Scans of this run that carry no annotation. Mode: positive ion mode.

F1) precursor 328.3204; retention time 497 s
ProductMz:
104.0705,328.3203
RelativeIntensity:
19,100

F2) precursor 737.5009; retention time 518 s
ProductMz:
737.5021
RelativeIntensity:
100

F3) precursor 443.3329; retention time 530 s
ProductMz:
109.0982,309.2773,310.2792,323.2937,324.2988,325.3132,385.2927,443.3341
RelativeIntensity:
5,100,26,12,5,6,7,97

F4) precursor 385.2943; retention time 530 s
ProductMz:
297.2784,298.2822,385.2939
RelativeIntensity:
13,3,100

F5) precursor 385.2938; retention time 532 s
ProductMz:
283.2646,297.2783,298.2815,385.2930
RelativeIntensity:
2,18,4,100

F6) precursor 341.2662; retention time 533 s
ProductMz:
326.3015,341.2635
RelativeIntensity:
4,100

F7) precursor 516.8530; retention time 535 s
ProductMz:
133.0859,177.1097,187.1322,199.0927,284.2658,289.1642,290.1617,311.2923,312.2961,333.1923,377.2148,481.2495
RelativeIntensity:
100,100,44,52,44,50,45,66,52,83,90,47

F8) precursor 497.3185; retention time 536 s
ProductMz:
133.0867,144.0752,221.1392,333.1873,427.2024,481.2636,494.8016,497.3199
RelativeIntensity:
11,5,5,7,14,5,7,100

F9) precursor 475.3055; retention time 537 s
ProductMz:
133.0878,144.0781,177.1110,311.2915,377.2183,473.3442,475.3033
RelativeIntensity:
8,7,9,10,8,43,100

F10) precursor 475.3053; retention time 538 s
ProductMz:
133.0867,166.0859,177.1123,221.1397,311.2904,312.2953,333.1866,375.2220,377.2140,472.3010,473.3454,475.3064
RelativeIntensity:
6,7,9,6,19,7,10,7,7,5,26,100

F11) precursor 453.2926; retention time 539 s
ProductMz:
133.0844,177.1136,377.2130,391.1953,453.2944
RelativeIntensity:
12,10,13,9,100

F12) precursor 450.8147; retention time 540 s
ProductMz:
133.0861,177.1081,333.1974
RelativeIntensity:
80,100,77

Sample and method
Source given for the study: Homo sapiens
Acquired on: maXis
Sample: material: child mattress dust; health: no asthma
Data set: Mattress Dust
